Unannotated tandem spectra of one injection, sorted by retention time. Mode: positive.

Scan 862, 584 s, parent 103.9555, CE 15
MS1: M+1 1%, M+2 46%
ProductMz  I
=====================
98.087     100

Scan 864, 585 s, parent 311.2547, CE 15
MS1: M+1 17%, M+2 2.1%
ProductMz  I
=====================
311.254    100
308.133    4
305.012    7
297.358    5
294.089    4
287.148    6
269.336    4
261.733    4
254.220    4
253.808    4
251.315    4
251.132    8
241.140    4
239.142    4
235.992    5
222.082    5
217.159    4
216.134    4
200.865    4
184.889    5
161.053    4
151.064    4
145.852    4
142.879    4
140.869    4
139.179    4
134.922    4
133.908    5
124.950    4
122.109    7
110.018    5
98.881     7
93.079     5
81.070     5
76.083     5
72.935     6

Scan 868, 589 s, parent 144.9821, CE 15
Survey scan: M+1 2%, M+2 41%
ProductMz  I
=====================
115.055    21
115.046    25
107.062    17
105.955    71
105.951    20
103.953    100
91.053     22
78.033     28
64.926     18

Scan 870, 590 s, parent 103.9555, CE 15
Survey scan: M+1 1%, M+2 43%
ProductMz  I
=====================
98.944     33
92.098     35
90.120     64
85.058     28
84.940     21
77.950     35
77.072     26
76.107     100
74.079     27
65.971     63
64.929     37
60.994     25
54.054     43
53.937     26
52.066     25
51.939     28
50.036     27

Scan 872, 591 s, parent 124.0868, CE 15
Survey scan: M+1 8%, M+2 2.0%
ProductMz  I
=====================
124.086    100
109.078    23
74.097     43
57.083     18

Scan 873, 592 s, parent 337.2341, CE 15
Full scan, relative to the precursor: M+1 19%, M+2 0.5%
ProductMz  I
=====================
337.230    73
317.057    27
310.057    32
308.071    100
307.162    73
297.190    39
296.331    34
277.083    43
274.851    27
266.215    38
256.192    34
249.859    38
238.216    27
232.129    46
211.009    61
209.120    27
197.026    75
185.887    28
181.100    61
180.113    50
179.975    34
169.013    36
162.103    28
155.144    27
150.067    50
145.101    38
142.067    48
137.131    32
134.095    50
119.075    62
113.009    66
107.059    27
98.975     68

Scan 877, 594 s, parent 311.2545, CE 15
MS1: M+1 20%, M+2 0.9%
ProductMz  I
=====================
311.256    100
307.191    26
300.931    21
285.169    20
279.822    24
271.813    25
271.748    16
271.167    29
269.880    18
269.125    26
252.130    30
251.180    34
240.147    15
229.193    25
215.089    19
211.121    20
210.867    25
204.127    25
195.127    18
188.105    14
175.021    36
172.079    15
159.091    16
158.058    26
154.032    35
149.093    27
147.090    14
146.041    14
145.101    29
143.055    36
135.072    25
131.835    26
106.062    17
91.054     19
68.994     45
67.089     39

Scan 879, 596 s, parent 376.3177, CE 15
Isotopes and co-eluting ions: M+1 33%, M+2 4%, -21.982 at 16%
ProductMz  I
=====================
376.320    100
361.322    19
358.345    14
353.244    11
340.052    19
335.167    14
323.079    28
309.126    11
308.143    31
302.849    11
300.172    12
298.150    16
298.058    20
293.184    46
293.174    43
292.195    20
291.155    14
291.099    14
288.079    11
273.240    11
271.822    11
265.106    13
257.236    18
249.160    16
221.134    11
207.080    12
205.806    16
190.134    18
187.139    13
184.891    11
169.030    10
163.150    16
152.033    10
151.018    14
105.033    11
95.084     35

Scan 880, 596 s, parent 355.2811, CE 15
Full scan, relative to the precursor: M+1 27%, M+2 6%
ProductMz  I
=====================
355.277    100
328.000    7
327.003    10
325.994    10
324.991    11
321.327    15
317.934    20
317.719    13
313.023    12
301.201    8
285.259    8
279.034    9
267.996    11
266.997    39
266.142    8
259.185    8
255.149    6
252.942    9
251.968    22
250.965    18
234.090    14
227.899    8
222.940    8
222.933    16
186.042    15
184.885    6
178.214    13
143.069    6
140.959    15
139.982    8
137.007    8
133.100    10
113.111    9
103.069    10
94.066     9
73.048     17

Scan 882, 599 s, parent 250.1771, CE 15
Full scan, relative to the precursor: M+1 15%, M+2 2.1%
ProductMz  I
=====================
250.177    100
243.934    24
236.033    26
225.827    30
222.852    27
215.025    53
211.252    39
208.109    24
206.085    34
205.913    23
192.981    35
191.782    52
189.098    43
183.233    27
175.990    28
175.914    37
163.034    34
154.061    32
153.062    31
152.061    32
151.126    37
145.086    29
131.041    35
126.900    26
126.076    24
120.076    25
113.070    27
105.894    42
94.865     22
93.072     38
90.123     35
89.021     22
61.034     35
58.977     24
54.080     22
53.013     25

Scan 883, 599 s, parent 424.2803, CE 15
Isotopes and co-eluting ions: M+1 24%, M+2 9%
ProductMz  I
=====================
410.472    31
409.146    72
394.364    45
385.179    36
384.199    33
383.187    34
381.225    30
367.292    53
361.775    34
347.339    59
340.970    30
335.111    36
322.325    39
317.797    47
315.177    30
292.129    39
286.160    41
278.176    38
277.075    38
266.152    100
263.781    45
262.163    39
259.222    33
249.183    55
224.057    30
218.836    42
216.837    52
216.824    50
203.086    48
183.048    64
172.993    44
141.966    31
140.073    31
137.052    31
134.091    31
122.008    30

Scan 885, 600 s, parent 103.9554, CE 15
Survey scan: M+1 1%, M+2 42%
ProductMz  I
=====================
79.055     100

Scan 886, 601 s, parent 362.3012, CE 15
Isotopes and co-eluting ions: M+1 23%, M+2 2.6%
ProductMz  I
=====================
362.300    100
347.166    10
345.127    9
344.016    9
330.741    5
330.024    13
329.687    6
320.299    7
319.221    7
304.111    5
298.238    6
279.801    8
275.127    6
269.838    8
265.151    10
256.104    8
250.042    12
229.901    7
218.094    5
212.104    10
211.139    5
184.089    7
174.078    17
173.094    7
173.023    13
169.046    13
166.980    6
159.115    12
153.037    14
145.076    15
116.051    6
107.086    8

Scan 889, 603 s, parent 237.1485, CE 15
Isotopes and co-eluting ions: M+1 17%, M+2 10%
ProductMz  I
=====================
237.146    19
225.099    41
220.091    76
212.083    26
209.117    23
198.105    24
195.093    24
192.025    91
172.097    29
169.076    65
159.032    24
157.122    24
157.062    37
140.048    18
137.860    37
117.027    100
111.094    24
107.051    22
90.015     24
75.100     33
62.975     19
60.018     26

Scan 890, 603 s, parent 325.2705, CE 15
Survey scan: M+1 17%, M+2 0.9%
ProductMz  I
=====================
325.268    100
299.218    11
285.253    12
269.176    10
260.892    8
250.965    10
238.128    17
233.037    8
221.110    7
212.105    13
211.061    11
201.066    19
200.090    9
187.111    7
186.126    9
183.115    12
182.965    6
176.858    8
174.864    7
173.147    22
173.094    9
171.104    9
164.980    7
163.148    16
163.065    8
159.046    12
157.073    12
153.071    8
150.089    9
149.111    14
123.064    8
117.959    16
98.964     24
90.975     7
71.092     6
58.073     10

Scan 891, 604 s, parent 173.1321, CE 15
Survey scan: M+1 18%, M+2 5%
ProductMz  I
=====================
173.134    100
161.123    18
158.097    68
154.069    57
145.085    33
134.091    43
132.081    30
131.085    59
119.088    23
118.065    52
117.089    18
117.056    45
115.056    22
108.002    33
105.070    50
92.058     27
92.048     67
81.070     24

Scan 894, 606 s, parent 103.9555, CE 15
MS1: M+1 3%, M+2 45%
ProductMz  I
=====================
101.026    81
91.920     49
81.027     68
79.926     51
75.930     54
73.947     51
73.877     56
72.896     54
71.937     46
70.005     51
69.022     46
64.915     46
62.918     100
62.041     89
55.924     95
54.914     62

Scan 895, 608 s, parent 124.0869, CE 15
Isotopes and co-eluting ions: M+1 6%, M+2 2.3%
ProductMz  I
=====================
124.087    100
106.065    43

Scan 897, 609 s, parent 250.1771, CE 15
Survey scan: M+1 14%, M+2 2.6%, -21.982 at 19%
ProductMz  I
=====================
236.033    76
231.126    35
231.033    96
229.031    62
224.098    31
212.110    49
211.031    25
207.110    73
206.099    51
193.106    27
192.139    100
191.117    25
190.121    42
190.046    36
182.023    36
166.133    38
162.040    100
161.096    27
151.086    47
145.103    27
143.015    49
139.967    27
137.045    35
134.065    44
134.007    44
97.032     55
88.021     40

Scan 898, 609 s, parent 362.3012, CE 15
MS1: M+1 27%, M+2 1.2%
ProductMz  I
=====================
362.304    22
345.050    30
344.073    30
342.022    21
326.059    32
319.151    33
307.672    45
306.159    41
306.122    58
299.093    100
292.154    32
292.103    70
289.969    41
261.102    21
237.120    36
202.044    21
185.042    66
180.029    21
172.037    24
157.060    22
123.091    19
89.940     19
89.060     73
69.057     30

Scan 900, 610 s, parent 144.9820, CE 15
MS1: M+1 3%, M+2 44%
ProductMz  I
=====================
140.029    12
137.148    8
136.958    9
134.856    10
132.069    11
131.906    12
127.994    15
127.937    12
124.999    8
121.973    7
119.059    13
119.019    8
115.122    11
114.047    8
112.116    8
111.033    9
110.059    17
109.899    22
106.115    12
105.954    100
104.113    9
103.956    78
103.948    18
93.051     16
90.968     18
88.109     10
86.974     8
82.106     12
75.066     7
70.084     8
61.982     19
58.077     23
56.955     8
54.048     32

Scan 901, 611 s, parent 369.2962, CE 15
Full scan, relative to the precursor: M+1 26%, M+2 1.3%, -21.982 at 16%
ProductMz  I
=====================
369.296    100
357.671    5
353.153    5
345.030    10
342.402    4
336.029    7
334.231    7
333.278    7
331.210    10
313.111    6
310.307    5
302.670    5
297.295    4
286.118    8
272.106    8
254.003    7
239.790    8
233.072    13
225.893    4
222.938    4
213.067    13
207.001    7
196.056    14
184.107    12
149.863    8
141.035    4
136.057    9
125.913    5
105.066    10
96.088     8
73.894     7

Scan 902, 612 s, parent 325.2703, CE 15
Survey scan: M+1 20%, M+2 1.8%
ProductMz  I
=====================
293.123    36
288.031    53
287.107    40
279.150    20
268.021    22
267.017    35
248.141    19
247.246    71
239.119    36
235.087    26
231.115    44
230.140    43
227.139    25
225.259    20
217.883    19
215.026    27
204.849    21
203.856    18
200.118    23
199.072    22
198.017    19
186.220    57
174.861    37
164.119    19
162.079    24
157.068    49
152.040    21
142.043    30
137.024    100
136.087    18
133.096    18
119.033    20
118.064    37
117.959    26
78.940     24
74.937     80

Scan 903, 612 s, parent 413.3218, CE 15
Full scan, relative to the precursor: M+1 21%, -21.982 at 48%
ProductMz  I
=====================
413.325    100
394.115    9
388.869    8
373.065    7
357.088    6
356.030    6
341.184    7
333.210    8
322.832    9
315.965    8
311.163    11
302.784    5
297.280    15
297.244    5
296.914    5
282.267    8
271.153    5
270.202    6
257.124    6
250.972    5
242.984    5
216.833    5
202.967    9
200.865    5
178.889    7
176.963    6
145.007    10
135.083    21
135.000    4
62.981     8

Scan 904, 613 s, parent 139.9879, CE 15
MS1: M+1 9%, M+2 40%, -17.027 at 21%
ProductMz  I
=====================
115.042    45
111.091    44
103.055    100
98.961     40
83.061     38

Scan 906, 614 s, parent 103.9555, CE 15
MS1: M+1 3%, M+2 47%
ProductMz  I
=====================
97.074     35
93.943     54
92.030     56
90.906     67
85.888     67
82.107     40
82.001     33
81.876     29
80.935     29
79.882     31
78.906     75
78.031     44
77.966     29
77.960     52
72.886     38
71.042     56
71.031     42
70.908     50
70.904     31
70.069     65
66.073     100
61.977     62
57.073     48
56.971     33

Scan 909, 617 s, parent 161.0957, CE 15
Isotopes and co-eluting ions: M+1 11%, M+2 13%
ProductMz  I
=====================
159.099    49
147.083    49
146.084    36
145.085    57
134.096    34
130.065    45
123.066    26
120.084    92
119.059    40
108.081    64
108.056    100
97.077     81
95.059     33
93.056     36
91.056     87
80.051     32
77.040     73
77.036     67

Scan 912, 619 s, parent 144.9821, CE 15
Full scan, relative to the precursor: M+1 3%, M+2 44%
ProductMz  I
=====================
139.125    10
135.080    18
121.054    20
120.151    8
118.966    8
117.848    8
113.973    21
113.849    7
108.042    8
107.107    9
106.954    9
105.956    7
104.954    9
103.955    100
101.101    13
100.076    10
98.902     14
96.915     11
95.870     12
92.908     10
90.918     10
86.991     9
82.063     15
82.038     14
81.904     12
80.940     11
80.074     11
78.023     12
76.922     25
76.871     8
73.958     11
68.032     8
67.898     12
62.930     25
54.985     23
50.007     10

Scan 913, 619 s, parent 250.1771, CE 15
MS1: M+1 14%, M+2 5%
ProductMz  I
=====================
238.095    44
231.038    79
206.039    65
198.105    38
195.068    94
193.136    42
190.131    29
176.104    31
173.079    60
171.091    27
169.066    44
168.060    65
160.092    31
152.076    46
149.122    33
147.112    46
145.101    35
136.104    100
131.045    48
125.014    44
121.061    58
118.041    67
115.062    27
112.043    44
111.090    88
109.039    67
107.074    46
81.044     31
79.055     83

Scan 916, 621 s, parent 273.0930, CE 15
ProductMz  I
=====================
273.094    100
258.106    30
248.141    28
236.045    22
234.109    24
231.086    28
222.086    46
219.105    28
214.120    21
214.098    55
214.085    36
192.149    27
192.064    45
191.114    37
181.050    75
180.079    70
176.118    40
173.106    57
164.102    31
158.071    31
158.061    28
156.052    22
144.026    21
136.090    98
131.043    55
119.053    25
96.052     36
95.086     36
82.043     46

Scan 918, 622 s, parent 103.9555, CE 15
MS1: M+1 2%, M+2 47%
ProductMz  I
=====================
99.914     63
95.022     80
92.914     79
90.929     50
84.018     49
77.932     100
73.102     66
72.018     87
65.073     50

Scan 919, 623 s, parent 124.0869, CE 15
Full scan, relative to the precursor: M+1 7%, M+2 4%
ProductMz  I
=====================
124.085    100
117.766    9
111.631    44
96.420     12
84.076     10
83.828     9
71.292     8
56.302     12

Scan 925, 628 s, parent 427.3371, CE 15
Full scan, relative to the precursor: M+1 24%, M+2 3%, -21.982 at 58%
ProductMz  I
=====================
427.338    100
424.465    4
411.265    3
397.109    4
395.000    3
387.990    4
386.233    2
385.956    2
383.241    2
373.193    2
373.115    2
372.153    2
364.385    3
311.299    5
311.288    3
309.281    2
275.731    3
268.245    3
262.124    4
255.154    2
248.096    3
234.811    2
225.968    4
219.174    3
201.907    4
156.122    7
155.084    2
91.053     3
55.056     6

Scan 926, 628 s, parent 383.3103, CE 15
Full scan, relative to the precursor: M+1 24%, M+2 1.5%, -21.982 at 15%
ProductMz  I
=====================
383.310    100
378.453    9
365.313    26
360.748    7
348.979    7
343.132    9
341.206    6
327.122    17
326.028    10
325.149    12
325.058    10
301.072    16
300.027    8
295.096    6
269.224    7
267.751    8
266.079    12
262.723    7
259.241    13
253.164    13
237.067    6
231.206    7
229.197    8
212.997    7
189.164    7
187.147    6
186.097    15
176.151    9
165.161    6
164.116    10
164.099    6
131.083    9
122.102    7
100.084    7
95.088     6
57.071     16

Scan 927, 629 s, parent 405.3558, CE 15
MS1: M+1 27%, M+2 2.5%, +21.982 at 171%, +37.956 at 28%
ProductMz  I
=====================
397.240    13
391.327    41
389.218    35
387.108    39
369.670    15
365.263    13
364.259    38
363.215    17
356.024    18
351.150    16
332.256    34
325.107    14
295.086    100
293.176    20
281.108    36
277.075    18
276.081    17
270.978    13
250.180    25
211.004    20
185.890    17
175.057    17
164.102    19
152.912    46
141.167    26
140.105    21
115.055    27

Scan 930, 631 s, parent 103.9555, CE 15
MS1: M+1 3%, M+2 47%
ProductMz  I
=====================
103.957    25
99.132     100
99.011     17
98.936     18
94.867     21
91.971     26
89.954     68
85.076     26
70.080     67
56.933     30
50.897     17

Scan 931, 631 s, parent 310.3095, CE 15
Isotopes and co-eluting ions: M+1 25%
ProductMz  I
=====================
310.308    100
292.071    11
279.135    9
273.078    24
271.163    9
264.941    13
255.109    10
254.983    11
254.166    25
253.948    9
252.946    10
251.128    18
246.009    22
240.234    20
228.102    19
220.056    9
214.044    8
201.882    13
196.935    10
194.962    12
188.048    15
187.124    10
186.069    15
184.169    46
178.046    12
174.038    7
164.085    11
164.052    9
163.045    25
153.873    13
145.075    25
142.119    16
130.067    11
114.090    23
109.089    10
104.086    11

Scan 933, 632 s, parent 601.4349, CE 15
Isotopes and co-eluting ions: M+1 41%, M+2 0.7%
ProductMz  I
=====================
586.146    57
576.209    63
570.316    39
566.060    48
529.342    33
524.870    41
481.662    41
454.794    83
441.351    83
421.730    54
398.892    70
392.732    39
381.037    37
377.213    72
343.178    65
329.233    35
297.167    70
285.805    43
282.896    41
257.962    72
230.976    41
228.893    91
225.123    37
223.150    33
206.047    33
190.936    30
174.936    100
173.076    57
147.078    48
135.115    43
124.120    89
122.924    60
95.086     46

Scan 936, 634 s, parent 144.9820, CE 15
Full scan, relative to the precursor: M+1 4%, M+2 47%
ProductMz  I
=====================
142.853    12
141.098    41
141.057    17
139.050    13
136.940    10
132.148    15
130.988    17
126.995    13
125.997    16
121.128    20
118.836    15
116.083    24
113.994    10
112.905    31
111.970    16
107.975    10
106.999    10
105.955    26
105.951    37
104.967    13
104.131    23
103.956    100
94.888     22
94.861     27
93.099     20
91.053     24
85.924     17
82.117     12
82.108     14
81.064     15
75.065     11
69.088     17
64.044     12
62.928     15
56.998     20
53.028     13

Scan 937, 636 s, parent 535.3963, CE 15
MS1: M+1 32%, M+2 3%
ProductMz  I
=====================
504.319    87
492.846    21
489.323    45
481.268    44
466.319    56
434.381    57
426.721    27
422.736    26
395.699    65
378.214    22
331.222    31
326.966    43
323.181    35
308.145    23
304.219    62
299.062    23
291.023    38
290.166    31
282.050    47
281.051    52
281.042    100
258.870    66
233.110    65
221.084    25
220.036    28
209.009    38
207.031    97
199.125    49
179.938    28
178.991    23
177.129    41
173.891    35
156.987    58
156.055    25
116.060    65
89.060     19

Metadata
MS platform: Waters SYNAPT G2-S
